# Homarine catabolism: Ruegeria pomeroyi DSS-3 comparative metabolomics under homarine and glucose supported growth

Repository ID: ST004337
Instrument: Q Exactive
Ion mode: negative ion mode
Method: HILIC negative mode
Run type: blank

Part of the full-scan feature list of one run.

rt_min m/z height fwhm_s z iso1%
8.85 138.0298 4.1e4 21 - -
8.86 61.0184 7.6e4 7 - -
8.86 61.0036 4.8e4 17 - -
8.86 140.0454 2.9e4 8 - -
8.91 124.1207 1.5e5 23 - -
8.91 168.8354 7.8e4 31 - -
8.91 88.9867 5.5e4 8 - -
8.93 170.8324 1.2e5 27 - -
8.93 172.8295 9.1e4 15 - -
8.93 161.0824 5.5e4 8 - -
8.94 174.8279 3.8e4 11 - -
8.94 164.0343 3.5e4 26 - -
8.96 281.2483 3.0e5 6 - -
8.96 132.9532 1.1e5 14 - -
8.96 200.0935 3.7e4 19 - -
8.97 61.0262 5.1e4 44 - -
8.97 329.1526 3.8e4 27 - -
8.99 239.0661 1.9e5 12 - -
8.99 328.1685 9.7e4 31 - -
8.99 173.8279 4.2e4 27 - -
8.99 126.0296 3.2e4 31 - -
8.99 282.9846 3.2e4 7 - -
9.01 211.9307 2.1e5 37 - -
9.01 130.9950 9.2e4 9 - -
9.01 242.1034 6.7e4 26 - -
9.01 170.9960 4.4e4 27 - -
9.01 156.9955 4.1e4 8 - -
9.01 330.1654 3.2e4 32 - -
9.02 61.0164 1.2e5 9 - -
9.02 241.0633 7.2e4 13 - -
9.02 214.0797 7.1e4 13 - -
9.02 227.0227 5.3e4 30 - -
9.02 113.0344 4.7e4 16 - -
9.02 238.1276 3.5e4 35 - -
9.04 188.0921 1.3e5 19 - -
9.04 273.1012 3.8e4 30 - -
9.04 335.9020 3.3e4 28 - -
9.05 134.8935 3.4e5 16 - -
9.05 162.0776 3.4e4 9 - -
9.07 61.0168 1.1e5 7 - -
9.07 183.0668 3.1e4 17 - -
9.08 223.0285 1.3e5 28 - -
9.08 212.9280 1.2e5 34 - -
9.08 158.0393 3.7e4 12 - -
9.08 210.8418 3.3e4 10 - -
9.10 156.0424 9.5e4 10 - -
9.12 133.0396 6.4e4 8 - -
9.12 185.0824 4.7e4 10 - -
9.12 135.0666 4.6e4 29 - -
9.12 61.0172 4.1e4 7 - -
9.13 136.8905 1.3e5 52 - -
9.13 152.8827 5.5e4 35 - -
9.13 61.0036 3.6e4 16 - -
9.15 336.8985 1.3e5 33 - -
9.15 210.9377 7.2e4 38 - -
9.15 132.8991 3.9e4 18 - -
9.15 212.9349 3.1e4 33 - -
9.15 76.9577 3.0e4 11 - -
9.16 225.0255 1.3e5 26 - -
9.16 269.0771 1.0e5 12 - -
9.16 271.0741 4.4e4 10 - -
9.16 247.0605 3.2e4 53 - -
9.18 128.9980 1.9e5 16 - -
9.18 187.0969 1.4e5 18 - -
9.18 313.9083 1.1e5 33 - -
9.18 67.0289 3.9e4 65 - -
9.18 120.0191 3.0e4 20 - -
9.20 319.0559 3.6e4 19 - -
9.23 116.0341 5.3e4 34 - -
9.23 103.0388 3.1e4 13 - -
9.26 311.9120 1.1e5 47 - -
9.26 112.0140 4.9e4 48 - -
9.26 260.9178 3.6e4 28 - -
9.26 203.0927 3.1e4 11 - -
9.27 332.9157 3.1e5 62 1 22
9.27 214.0802 7.1e4 26 - -
9.27 110.8977 6.4e4 25 - -
9.27 135.8937 5.1e4 44 - -
9.31 314.9053 2.1e5 31 - -
9.31 169.0973 5.6e4 36 - -
9.31 150.8856 4.8e4 38 - -
9.34 158.0462 3.8e4 33 - -
9.34 183.0667 3.8e4 23 - -
9.34 184.0620 3.8e4 14 - -
9.39 276.9315 7.6e4 59 - -
9.40 81.0445 3.4e5 4 - -
9.40 248.0538 1.3e5 65 - -
9.40 121.0988 5.1e4 14 - -
9.43 246.0570 3.3e5 71 - -
9.45 61.0165 9.9e4 6 - -
9.45 196.0643 7.9e4 62 - -
9.46 334.9127 4.0e4 29 - -
9.54 174.0774 3.3e4 21 - -
9.59 197.9725 9.0e4 27 - -
9.59 311.0989 5.9e4 14 - -
9.59 76.9867 3.0e4 9 - -
9.62 141.0659 1.0e5 13 - -
9.62 275.9352 3.0e4 37 - -
9.62 100.0027 2.9e4 14 - -
9.63 61.0167 7.7e4 10 - -
9.63 198.9536 6.8e4 46 - -
9.65 112.9843 3.1e5 48 - -
9.65 195.0535 3.4e4 13 - -
9.65 108.9185 3.1e4 33 - -
9.67 66.0085 3.4e5 4 - -
9.67 121.0508 3.1e5 5 - -
9.67 132.8667 3.0e5 61 - -
9.67 130.0399 2.9e5 9 - -
9.67 131.0353 2.9e5 10 - -
9.67 133.0508 2.7e5 5 - -
9.67 157.0510 2.7e5 8 - -
9.67 134.0349 2.6e5 12 - -
9.67 148.0506 2.5e5 7 - -
9.67 159.0667 2.1e5 10 - -
9.67 107.0238 1.8e5 4 - -
9.67 134.8639 1.7e5 83 - -
9.67 147.0666 1.7e5 4 - -
9.67 175.0617 1.6e5 6 - -
9.67 96.9208 1.5e5 69 - -
9.67 144.0557 1.2e5 5 - -
9.67 74.9389 1.2e5 32 - -
9.67 93.0081 1.2e5 8 - -
9.67 116.0243 1.1e5 4 - -
9.67 111.0188 1.0e5 5 - -
9.67 125.0345 1.0e5 7 - -
9.67 108.0191 9.3e4 11 - -
9.67 187.0616 8.8e4 4 - -
9.67 136.8619 8.4e4 39 - -
9.67 133.0396 8.0e4 4 - -
9.67 184.0619 7.7e4 5 - -
9.67 160.0507 7.6e4 6 - -
9.67 202.0728 7.6e4 4 - -
9.67 172.0274 7.5e4 11 - -
9.67 121.0432 7.5e4 43 - -
9.67 210.0780 7.3e4 6 - -
9.67 140.0455 7.1e4 5 - -
9.67 152.0455 7.0e4 4 - -
9.67 97.0394 6.6e4 10 - -
9.67 161.0823 6.5e4 5 - -
9.67 133.0590 6.5e4 6 - -
9.67 173.0457 6.4e4 6 - -
9.67 123.0188 6.4e4 7 - -
9.67 225.0889 6.3e4 7 - -
9.67 151.0615 6.3e4 7 - -
9.67 134.0713 6.2e4 5 - -
9.67 94.0034 5.8e4 7 - -
9.67 88.9867 5.8e4 110 - -
9.67 61.0360 5.8e4 6 - -
9.67 135.0553 5.6e4 7 - -
9.67 104.0242 5.4e4 9 - -
9.67 150.0298 5.3e4 13 - -
9.67 108.0384 5.1e4 5 - -
9.67 156.0557 5.0e4 8 - -
9.67 366.8861 4.9e4 9 - -
9.67 164.0456 4.8e4 9 - -
9.67 303.9795 4.7e4 5 - -
9.67 139.0502 4.7e4 9 - -
9.67 126.0297 4.4e4 8 - -
9.67 62.9841 4.3e4 43 - -
9.67 128.8995 4.3e4 7 - -
9.67 113.0344 4.2e4 15 - -
9.67 462.9894 4.1e4 21 - -
9.67 239.1048 4.1e4 9 - -
9.67 178.0613 3.9e4 13 - -
9.67 120.0191 3.9e4 31 - -
9.67 228.0885 3.8e4 32 - -
9.67 356.9832 3.7e4 6 - -
9.67 248.9793 3.6e4 32 - -
9.67 166.0613 3.4e4 26 - -
9.68 140.9748 2.1e5 32 - -
9.68 89.9684 1.1e5 22 - -
9.68 125.9452 5.8e4 28 - -
9.68 259.9206 5.3e4 60 - -
9.68 301.9825 4.1e4 17 - -
9.68 100.9698 3.0e4 24 - -
9.70 142.9718 2.0e5 32 - -
9.70 160.0799 6.3e4 13 - -
9.71 87.9713 1.3e5 31 - -
9.71 103.0024 3.4e4 33 - -
9.73 88.0027 3.1e5 46 - -
9.73 117.0180 1.9e5 65 - -
9.73 123.9481 5.6e4 29 - -
9.73 99.9689 3.7e4 43 - -
9.76 250.9762 3.6e4 25 - -
9.76 246.9821 3.1e4 21 - -
9.77 107.0355 1.9e5 4 - -
9.77 195.9754 1.4e5 28 - -
9.77 144.9689 7.3e4 30 - -
9.77 106.9215 3.4e4 27 - -
9.79 193.9784 1.3e5 23 - -
9.79 252.9414 3.9e4 12 - -
9.81 68.9945 5.3e4 76 - -
9.84 190.0727 3.8e4 48 - -
9.88 112.9843 3.2e5 52 - -
9.88 89.9683 8.6e4 4 - -
9.88 156.9955 3.8e4 13 - -
9.90 88.0027 2.9e5 25 - -
9.90 126.9024 3.4e4 15 - -
9.93 92.0241 2.8e5 7 - -
9.93 65.0132 2.7e5 5 - -
9.93 136.0505 2.0e5 6 - -
9.93 163.0616 1.8e5 6 - -
9.93 122.0347 1.7e5 5 - -
9.93 66.0084 1.6e5 4 - -
9.93 65.9972 1.6e5 6 - -
9.93 110.0347 1.5e5 6 - -
9.93 108.0190 1.0e5 4 - -
9.93 90.0085 9.0e4 5 - -
9.93 138.0661 8.0e4 11 - -
9.93 69.0081 7.0e4 5 - -
9.93 140.0454 5.6e4 4 - -
9.93 138.0296 5.1e4 8 - -
9.93 195.0436 4.8e4 9 - -
9.93 162.0775 4.5e4 12 - -
9.93 186.0431 4.4e4 7 - -
9.93 94.0034 3.6e4 3 - -
9.93 104.0241 3.6e4 11 - -
9.93 80.0241 3.2e4 9 - -
9.93 110.0428 2.9e4 17 - -
9.95 121.0507 2.3e5 6 - -
9.95 131.0353 2.3e5 6 - -
9.95 133.0508 1.8e5 6 - -
9.95 107.0431 1.7e5 7 - -
9.95 189.0772 8.6e4 8 - -
9.95 144.0556 7.4e4 5 - -
9.95 172.0619 6.9e4 7 - -
9.95 202.0728 6.4e4 5 - -
9.95 121.0395 5.8e4 7 - -
9.95 161.0822 4.8e4 7 - -
9.95 146.0349 4.8e4 13 - -
9.95 119.0239 4.5e4 10 - -
9.95 108.0554 4.3e4 21 - -
9.95 174.0775 4.1e4 17 - -
9.95 200.0934 4.0e4 23 - -
9.95 406.9022 3.6e4 15 - -
9.95 158.0461 3.3e4 4 - -
9.95 179.0558 2.9e4 19 - -
9.96 108.9007 9.3e4 67 - -
9.96 163.0391 3.2e4 10 - -
9.98 258.9209 2.4e5 59 - -
10.01 329.9225 1.9e5 60 - -
10.01 130.9951 1.4e5 11 - -
10.01 207.0292 7.3e4 11 - -
10.01 257.9246 7.1e4 60 - -
10.02 81.0445 3.4e5 27 - -
10.02 173.0816 7.9e4 14 - -
10.02 132.8852 4.5e4 10 - -
10.02 315.9048 3.3e4 8 - -
10.04 128.9980 2.2e5 13 - -
10.04 144.8686 1.2e5 17 - -
10.04 98.9727 6.1e4 51 - -
10.04 150.8856 5.3e4 11 - -
10.06 225.0255 1.8e5 8 - -
10.06 223.0285 1.7e5 8 - -
10.06 336.8985 1.3e5 10 1 35
10.06 175.0609 1.3e5 12 - -
10.06 130.8881 1.1e5 16 - -
10.06 128.8910 9.9e4 23 - -
10.06 146.8657 8.6e4 40 - -
10.06 390.8858 6.3e4 8 - -
10.06 157.9073 3.5e4 7 - -
10.07 116.0705 3.4e5 6 - -
10.07 132.8667 2.6e5 20 - -
10.07 132.9532 1.8e5 13 - -
10.07 245.0430 8.5e4 8 - -
10.07 242.1033 7.5e4 10 - -
10.07 187.0611 6.9e4 33 - -
10.07 152.8827 6.5e4 8 - -
10.07 227.0226 5.5e4 8 - -
10.07 113.0196 3.5e4 7 - -
10.07 147.0292 2.9e4 11 - -
10.09 237.1242 1.9e5 9 1 16
10.09 212.9279 1.4e5 11 - -
10.09 136.8905 1.1e5 23 - -
10.09 328.1686 7.1e4 8 - -
10.09 329.1525 5.0e4 8 - -
10.09 155.9101 4.4e4 6 - -
10.09 132.9922 3.8e4 4 - -
10.10 200.9999 2.8e5 7 - -
10.10 277.0927 2.0e5 7 - -
10.10 211.9307 2.0e5 10 - -
10.10 171.8307 1.9e5 11 - -
10.10 168.8354 1.1e5 7 - -
10.10 273.1015 5.0e4 5 - -
10.10 173.8279 4.9e4 9 - -
10.10 201.0770 4.5e4 27 - -
10.10 305.0876 4.3e4 10 - -
10.10 203.0927 3.8e4 7 - -
10.12 169.8331 3.4e5 11 - -
10.12 167.8358 2.8e5 11 - -
10.12 170.8324 1.8e5 9 - -
10.12 172.8295 9.8e4 9 - -
10.12 199.0042 8.9e4 11 - -
10.12 93.0133 6.0e4 7 - -
10.12 61.0038 4.9e4 10 - -
10.12 185.0823 3.8e4 17 - -
10.13 290.9059 5.0e4 13 - -
10.13 174.8278 4.8e4 8 - -
10.15 364.8891 2.4e5 5 1 27
10.15 287.9114 1.4e5 14 - -
10.15 66.0085 1.1e5 9 - -
10.15 78.9656 9.9e4 9 - -
10.15 100.9448 9.9e4 95 - -
10.15 268.9013 7.3e4 10 - -
10.15 270.8982 6.5e4 6 - -
10.15 116.0341 5.7e4 53 - -
10.15 289.9085 5.6e4 12 - -
10.15 61.0364 3.8e4 5 - -
10.15 119.0603 3.4e4 9 - -
10.17 346.8785 6.2e4 5 - -
10.17 61.0258 3.1e4 18 - -
10.20 61.0178 9.4e4 6 - -
10.20 61.0138 5.2e4 18 - -
10.20 147.0289 4.1e4 7 - -
10.21 85.0282 1.0e5 27 - -
10.23 173.9610 3.9e4 17 - -
10.23 156.9506 3.3e4 8 - -
10.24 78.9656 1.3e5 28 - -
10.24 123.9009 7.7e4 21 - -
10.24 371.8685 3.1e4 9 - -
10.26 210.0589 3.0e4 19 - -
10.28 129.0182 2.7e5 18 - -
10.29 168.0493 4.1e4 15 - -
10.29 169.0973 4.0e4 14 - -
10.31 61.0164 1.3e5 12 - -
10.31 166.0496 4.0e4 8 - -
10.31 227.2012 3.2e4 21 - -
10.31 196.9360 3.2e4 16 - -
10.33 316.8791 3.3e4 14 - -
10.34 66.0085 3.1e5 6 - -
10.34 138.0297 4.6e4 19 - -
10.36 68.0129 2.4e5 12 - -
10.36 121.0508 2.0e5 8 - -
10.36 105.0445 1.7e5 10 - -
10.36 159.0666 1.7e5 7 - -
10.36 131.0352 1.6e5 7 - -
10.36 133.0508 1.4e5 8 - -
10.36 161.0449 1.4e5 4 - -
10.36 122.0348 1.3e5 6 - -
10.36 186.0778 1.2e5 10 - -
10.36 123.0552 1.2e5 26 - -
10.36 162.0664 9.3e4 25 - -
10.36 108.0190 9.2e4 5 - -
10.36 61.0357 8.8e4 11 - -
10.36 177.0773 8.8e4 14 - -
10.36 61.0141 8.3e4 24 - -
10.36 93.0081 7.2e4 6 - -
10.36 190.0727 6.5e4 7 - -
10.36 202.0727 6.1e4 7 - -
10.36 84.0191 5.2e4 10 - -
10.36 135.0665 5.0e4 6 - -
10.36 108.0554 4.6e4 5 - -
10.36 135.0552 4.5e4 7 - -
10.36 160.0507 4.2e4 16 - -
10.36 225.0889 4.2e4 6 - -
10.36 68.9944 4.0e4 13 - -
10.36 119.0239 3.7e4 6 - -
10.36 61.0367 3.7e4 6 - -
10.36 184.0618 3.3e4 8 - -
10.36 292.1918 3.3e4 11 - -
10.36 188.0927 3.2e4 7 - -
10.36 150.0299 3.1e4 6 - -
10.36 216.0885 3.0e4 12 - -
10.37 65.0132 2.4e5 5 - -
10.37 147.0665 1.3e5 6 - -
10.37 138.0662 1.1e5 5 - -
10.37 111.0551 1.0e5 6 - -
10.37 134.0712 7.8e4 17 - -
10.37 149.0457 7.4e4 5 - -
10.37 137.0346 7.3e4 17 - -
10.37 69.0081 7.1e4 4 - -
10.37 172.0619 6.1e4 9 - -
10.37 61.0032 6.1e4 23 - -
10.37 96.0554 5.8e4 23 - -
10.37 173.0457 5.2e4 12 - -
10.37 67.0288 5.1e4 9 - -
10.37 221.1542 4.6e4 19 - -
10.37 94.0285 3.7e4 7 - -
10.39 95.9749 2.9e5 14 - -
10.39 61.0268 3.9e4 7 - -
10.41 198.0779 5.5e4 24 - -
10.41 126.0297 3.4e4 8 - -
10.44 72.0078 5.4e4 32 - -
10.46 108.9950 5.1e4 59 - -
10.46 256.9140 3.9e4 6 - -
10.47 100.0392 6.1e4 51 - -
10.50 71.0125 1.5e5 20 - -
10.50 79.9561 5.8e4 11 - -
10.50 69.0081 5.1e4 9 - -
10.52 279.0541 3.5e4 6 - -
10.54 235.9532 1.3e5 153 - -
10.54 213.0734 9.0e4 19 - -
10.54 301.9975 8.0e4 11 - -
10.54 127.0251 7.5e4 9 - -
10.54 130.0272 7.4e4 8 - -
10.54 336.8984 4.4e4 23 - -
10.56 128.0341 1.4e5 44 - -
10.56 379.9748 6.5e4 10 - -
10.56 165.0397 3.3e4 15 - -
10.56 185.9903 3.3e4 9 - -
